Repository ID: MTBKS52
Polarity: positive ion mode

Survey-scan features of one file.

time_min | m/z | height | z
17.20 | 554.567 | 5.0e1 | -
17.22 | 618.598 | 6.8e1 | 1
17.23 | 594.594 | 6.7e1 | -
17.23 | 632.611 | 7.2e1 | -
17.23 | 564.555 | 6.4e1 | -
17.26 | 624.640 | 5.3e1 | -
17.28 | 664.674 | 5.8e1 | 1
17.28 | 576.548 | 5.7e1 | -
17.29 | 550.537 | 5.9e1 | -
17.29 | 548.514 | 5.1e1 | -
17.30 | 634.632 | 7.5e1 | -
17.30 | 564.549 | 5.7e1 | -
17.30 | 630.593 | 5.5e1 | -
17.31 | 620.612 | 7.8e1 | -
17.31 | 638.666 | 6.1e1 | -
17.31 | 775.547 | 5.0e1 | 1
17.34 | 568.582 | 6.4e1 | -
17.35 | 662.663 | 5.0e1 | 1
17.36 | 536.521 | 5.1e1 | -
17.37 | 578.569 | 7.2e1 | -
17.37 | 602.568 | 6.0e1 | -
17.38 | 604.587 | 6.8e1 | -
17.38 | 596.613 | 6.2e1 | -
17.38 | 630.603 | 4.9e1 | -
17.39 | 636.642 | 6.9e1 | 1
17.40 | 608.609 | 7.5e1 | -
17.40 | 552.555 | 6.3e1 | -
17.40 | 538.539 | 5.3e1 | -
17.41 | 644.607 | 5.1e1 | -
17.42 | 606.600 | 7.7e1 | -
17.42 | 592.590 | 6.4e1 | -
17.42 | 646.624 | 6.0e1 | -
17.42 | 568.576 | 5.7e1 | -
17.42 | 607.592 | 4.9e1 | -
17.43 | 554.560 | 5.5e1 | -
17.44 | 866.514 | 8.3e1 | -
17.45 | 797.524 | 5.3e3 | 1
17.45 | 792.568 | 1.9e3 | 1
17.45 | 771.473 | 8.1e2 | 1
17.45 | 731.441 | 5.2e2 | 1
17.45 | 613.489 | 5.2e2 | 1
17.45 | 806.585 | 4.9e2 | 1
17.45 | 691.410 | 4.4e2 | 1
17.45 | 813.501 | 4.0e2 | 1
17.45 | 1573.063 | 3.9e2 | 1
17.45 | 833.480 | 1.3e2 | 1
17.45 | 726.481 | 1.3e2 | -
17.45 | 748.449 | 1.2e2 | -
17.45 | 788.472 | 1.0e2 | -
17.45 | 821.605 | 1.0e2 | -
17.45 | 862.617 | 9.7e1 | 1
17.45 | 707.400 | 8.2e1 | -
17.45 | 767.526 | 8.1e1 | -
17.45 | 725.412 | 7.1e1 | -
17.45 | 686.452 | 6.9e1 | 1
17.45 | 580.588 | 6.6e1 | -
17.45 | 780.541 | 5.9e1 | -
17.45 | 753.411 | 2.4e2 | 1
17.45 | 766.512 | 2.1e2 | 1
17.45 | 820.598 | 1.1e2 | 1
17.45 | 787.453 | 9.5e1 | -
17.45 | 904.528 | 7.5e1 | 1
17.45 | 733.459 | 7.3e1 | -
17.45 | 747.429 | 7.2e1 | -
17.45 | 859.614 | 6.3e1 | -
17.45 | 828.524 | 5.2e1 | -
17.48 | 182.196 | 6.0e1 | -
17.49 | 182.192 | 5.5e1 | -
17.50 | 566.573 | 7.9e1 | 1
17.50 | 562.539 | 5.4e1 | -
17.50 | 579.565 | 5.1e1 | -
17.50 | 610.628 | 6.4e1 | -
17.50 | 590.569 | 6.1e1 | -
17.51 | 580.582 | 7.4e1 | -
17.51 | 576.552 | 6.8e1 | -
17.51 | 632.621 | 6.0e1 | -
17.51 | 618.595 | 5.7e1 | -
17.51 | 590.560 | 5.1e1 | -
17.52 | 554.569 | 5.8e1 | -
17.53 | 622.629 | 7.8e1 | -
17.53 | 662.672 | 5.1e1 | -
17.54 | 604.578 | 6.0e1 | -
17.54 | 602.565 | 5.6e1 | -
17.54 | 540.550 | 5.4e1 | -
17.54 | 646.638 | 5.1e1 | -
17.55 | 606.600 | 8.0e1 | -
17.55 | 634.630 | 7.0e1 | -
17.57 | 596.619 | 5.3e1 | 1
17.62 | 622.633 | 6.1e1 | -
17.62 | 564.555 | 5.3e1 | -
17.63 | 226.957 | 7.5e1 | -
17.63 | 604.585 | 5.9e1 | -
17.65 | 568.579 | 5.9e1 | -
17.65 | 614.556 | 5.2e1 | -
17.65 | 562.535 | 5.2e1 | -
17.66 | 632.611 | 7.4e1 | -
17.66 | 596.608 | 6.7e1 | -
17.66 | 662.651 | 5.6e1 | -
17.66 | 592.592 | 7.1e1 | -
17.66 | 618.603 | 6.8e1 | -
17.66 | 638.652 | 5.5e1 | -
17.67 | 608.615 | 8.5e1 | -
17.67 | 616.575 | 5.9e1 | -
17.67 | 562.529 | 5.5e1 | -
17.69 | 576.552 | 5.7e1 | -
17.69 | 630.590 | 5.3e1 | -
17.70 | 592.580 | 8.0e1 | -
17.70 | 550.530 | 6.3e1 | -
17.70 | 650.663 | 6.1e1 | -
17.71 | 646.626 | 6.3e1 | -
17.71 | 537.516 | 4.9e1 | -
17.72 | 564.547 | 6.9e1 | -
17.72 | 552.550 | 6.4e1 | -
17.72 | 590.563 | 6.3e1 | -
17.73 | 634.633 | 7.4e1 | 1
17.74 | 566.565 | 7.5e1 | -
17.74 | 648.644 | 6.5e1 | -
17.74 | 568.578 | 5.3e1 | -
17.74 | 540.552 | 5.0e1 | -
17.75 | 662.663 | 6.5e1 | -
17.75 | 610.632 | 5.5e1 | -
17.75 | 524.525 | 5.1e1 | -
17.75 | 678.690 | 4.9e1 | -
17.76 | 550.536 | 5.6e1 | -
17.76 | 624.645 | 5.2e1 | -
17.76 | 563.534 | 4.9e1 | -
17.77 | 590.572 | 5.8e1 | -
17.79 | 144.983 | 4.4e2 | -
17.79 | 146.984 | 2.8e2 | -
17.79 | 103.959 | 1.7e2 | -
17.79 | 487.838 | 6.0e1 | -
17.80 | 664.678 | 5.4e1 | -
17.81 | 486.828 | 6.3e2 | -
17.81 | 491.819 | 3.0e2 | -
17.81 | 488.826 | 2.7e2 | -
17.81 | 527.855 | 2.3e2 | 1
17.81 | 504.839 | 6.4e1 | -
17.82 | 149.956 | 3.9e2 | -
17.82 | 151.954 | 2.5e2 | -
17.82 | 299.891 | 2.5e2 | -
17.82 | 153.955 | 1.9e2 | -
17.82 | 453.794 | 1.8e2 | -
17.82 | 308.896 | 1.4e2 | -
17.82 | 115.968 | 1.1e2 | -
17.82 | 445.807 | 1.0e2 | -
17.82 | 102.510 | 9.4e1 | -
17.82 | 190.988 | 9.4e1 | -
17.82 | 462.826 | 8.1e1 | -
17.82 | 443.811 | 5.8e1 | -
17.83 | 182.971 | 3.0e2 | -
17.83 | 243.893 | 1.2e2 | -
17.83 | 421.803 | 1.2e2 | -
17.83 | 137.970 | 6.2e1 | -
17.83 | 256.917 | 5.3e1 | -
17.83 | 243.890 | 1.2e2 | -
17.84 | 241.887 | 4.3e2 | -
17.84 | 270.893 | 1.0e2 | -
17.85 | 165.988 | 7.0e1 | -
17.85 | 112.963 | 6.1e1 | -
17.86 | 254.918 | 6.4e1 | -
17.88 | 282.916 | 1.1e2 | -
17.88 | 239.895 | 6.6e1 | -
17.88 | 131.934 | 1.1e2 | -
17.88 | 213.894 | 7.3e1 | -
17.88 | 174.958 | 6.4e1 | -
17.89 | 172.963 | 1.3e2 | -
17.89 | 174.963 | 5.3e1 | -
17.92 | 158.963 | 4.9e2 | -
17.93 | 169.983 | 6.4e1 | -
17.94 | 128.955 | 2.0e2 | -
17.95 | 110.020 | 2.3e2 | -
17.95 | 154.993 | 1.7e2 | -
17.95 | 453.787 | 6.0e1 | 1
17.95 | 156.975 | 5.1e1 | -
17.96 | 182.988 | 1.9e2 | -
17.96 | 275.895 | 6.2e1 | -
17.99 | 130.970 | 2.6e2 | -
17.99 | 147.972 | 6.6e1 | -
17.99 | 258.891 | 1.6e2 | -
18.01 | 159.972 | 7.9e1 | -
18.01 | 408.797 | 7.1e1 | -
18.02 | 114.970 | 7.2e1 | -
18.04 | 408.791 | 6.8e1 | -
18.05 | 142.966 | 7.4e1 | -
18.06 | 363.792 | 6.0e1 | -
18.07 | 141.959 | 6.1e2 | -
18.07 | 113.963 | 5.9e2 | -
18.08 | 139.968 | 6.8e1 | -
18.10 | 287.894 | 1.1e2 | -
18.10 | 246.866 | 1.6e2 | -
18.11 | 363.796 | 6.4e1 | -
18.16 | 111.973 | 6.8e1 | -
18.19 | 246.869 | 1.7e2 | -
18.20 | 142.965 | 6.4e1 | -
18.22 | 111.975 | 6.0e1 | -
18.25 | 287.896 | 6.3e1 | -
18.35 | 159.972 | 5.0e1 | -
18.47 | 258.889 | 6.0e1 | -
18.49 | 246.868 | 5.2e1 | -
18.92 | 118.946 | 7.0e1 | -
